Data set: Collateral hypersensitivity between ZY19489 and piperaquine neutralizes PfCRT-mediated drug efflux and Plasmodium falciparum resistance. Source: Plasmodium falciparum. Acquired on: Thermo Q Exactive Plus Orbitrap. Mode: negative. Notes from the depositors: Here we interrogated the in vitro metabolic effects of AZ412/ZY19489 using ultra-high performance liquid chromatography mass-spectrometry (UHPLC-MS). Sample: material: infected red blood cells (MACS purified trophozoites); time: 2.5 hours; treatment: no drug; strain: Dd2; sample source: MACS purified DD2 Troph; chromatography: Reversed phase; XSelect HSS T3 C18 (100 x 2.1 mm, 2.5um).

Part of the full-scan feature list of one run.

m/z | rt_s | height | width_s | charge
658.592 | 1269 | 9.3e4 | 7 | -
388.251 | 1269 | 7.3e4 | 43 | -
475.263 | 1269 | 3.9e5 | 4 | 1
454.355 | 1269 | 2.0e5 | 9 | 1
513.447 | 1269 | 7.4e4 | 7 | -
458.317 | 1270 | 1.3e5 | 9 | -
313.239 | 1270 | 1.1e5 | 6 | -
394.333 | 1270 | 1.1e5 | 10 | -
336.219 | 1270 | 1.0e5 | 8 | -
441.290 | 1270 | 8.1e4 | 14 | -
325.251 | 1270 | 6.8e4 | 5 | -
477.317 | 1271 | 1.3e5 | 5 | -
263.213 | 1271 | 1.3e5 | 5 | -
359.235 | 1271 | 1.0e5 | 5 | -
410.365 | 1271 | 9.8e4 | 6 | -
458.350 | 1271 | 7.0e4 | 8 | -
422.340 | 1271 | 6.8e4 | 24 | -
250.145 | 1271 | 5.4e5 | 5 | 1
357.277 | 1271 | 3.0e5 | 6 | 1
482.361 | 1271 | 2.5e5 | 8 | 1
275.166 | 1271 | 2.1e5 | 6 | 1
342.266 | 1271 | 2.1e5 | 9 | 1
411.324 | 1271 | 1.7e5 | 13 | 1
421.228 | 1271 | 1.6e5 | 5 | -
769.504 | 1271 | 8.2e4 | 71 | -
413.340 | 1272 | 3.8e5 | 7 | 1
835.536 | 1272 | 1.2e5 | 67 | -
347.235 | 1272 | 1.1e5 | 7 | -
610.591 | 1272 | 9.5e4 | 15 | -
476.321 | 1272 | 8.4e4 | 5 | -
330.208 | 1272 | 7.3e4 | 6 | -
810.531 | 1272 | 2.4e5 | 75 | 1
443.306 | 1272 | 1.9e5 | 10 | 1
333.208 | 1272 | 1.7e5 | 7 | -
271.228 | 1272 | 1.6e5 | 5 | -
362.271 | 1272 | 1.4e5 | 8 | -
455.270 | 1272 | 1.2e5 | 6 | -
528.475 | 1272 | 1.1e5 | 11 | -
762.510 | 1273 | 1.4e5 | 71 | 1
441.254 | 1273 | 1.1e5 | 5 | -
550.460 | 1273 | 9.9e4 | 8 | -
483.309 | 1273 | 7.6e4 | 7 | -
375.279 | 1273 | 7.0e4 | 9 | -
376.323 | 1273 | 4.7e5 | 7 | 1
305.213 | 1273 | 1.9e5 | 10 | -
790.563 | 1273 | 1.3e5 | 105 | -
290.213 | 1273 | 8.7e4 | 12 | -
478.391 | 1273 | 7.8e4 | 19 | -
426.343 | 1273 | 7.3e4 | 8 | -
258.208 | 1274 | 1.8e5 | 5 | -
410.256 | 1274 | 1.8e5 | 6 | -
308.224 | 1274 | 1.0e5 | 8 | -
416.293 | 1274 | 8.8e4 | 5 | -
510.417 | 1274 | 7.3e4 | 9 | -
474.264 | 1275 | 1.6e5 | 8 | -
760.515 | 1275 | 1.2e5 | 60 | 1
406.238 | 1275 | 1.1e5 | 5 | -
431.342 | 1275 | 6.4e5 | 6 | 1
376.263 | 1275 | 3.1e5 | 5 | 1
269.213 | 1275 | 2.5e5 | 5 | 1
262.182 | 1275 | 2.4e5 | 7 | -
517.366 | 1275 | 1.9e5 | 6 | 1
444.345 | 1275 | 7.0e4 | 13 | -
483.381 | 1276 | 3.1e5 | 6 | 1
429.371 | 1276 | 2.4e5 | 7 | 1
370.261 | 1276 | 1.5e5 | 7 | -
430.282 | 1276 | 1.4e5 | 6 | -
533.361 | 1276 | 9.3e4 | 90 | -
295.228 | 1276 | 9.0e4 | 12 | -
459.337 | 1276 | 8.9e4 | 5 | -
374.235 | 1276 | 1.8e5 | 6 | 1
447.337 | 1277 | 2.9e5 | 11 | 1
475.332 | 1277 | 2.5e5 | 5 | 1
389.292 | 1277 | 1.8e5 | 8 | -
418.370 | 1277 | 1.5e5 | 7 | -
499.376 | 1278 | 3.9e5 | 5 | 1
323.191 | 1278 | 1.6e5 | 5 | -
472.385 | 1278 | 1.4e5 | 16 | -
295.203 | 1278 | 7.4e4 | 7 | -
414.335 | 1278 | 7.0e4 | 6 | -
440.258 | 1278 | 3.3e5 | 5 | 1
512.444 | 1278 | 2.8e5 | 11 | 1
403.334 | 1278 | 1.4e5 | 5 | -
509.433 | 1278 | 1.3e5 | 10 | -
460.308 | 1278 | 1.2e5 | 6 | -
297.255 | 1278 | 9.9e4 | 5 | -
402.287 | 1278 | 7.3e4 | 14 | -
391.334 | 1278 | 7.2e4 | 8 | -
433.308 | 1279 | 6.4e5 | 6 | 1
467.386 | 1279 | 1.9e5 | 10 | 1
344.281 | 1279 | 1.2e5 | 6 | -
461.324 | 1279 | 9.1e4 | 8 | -
467.277 | 1279 | 8.5e4 | 5 | -
417.298 | 1279 | 8.4e4 | 9 | -
469.285 | 1279 | 8.1e4 | 8 | -
291.197 | 1279 | 7.6e4 | 5 | -
466.366 | 1279 | 6.8e4 | 21 | -
399.360 | 1279 | 4.9e5 | 11 | 1
433.358 | 1279 | 3.1e5 | 7 | 1
382.261 | 1279 | 2.1e5 | 6 | 1
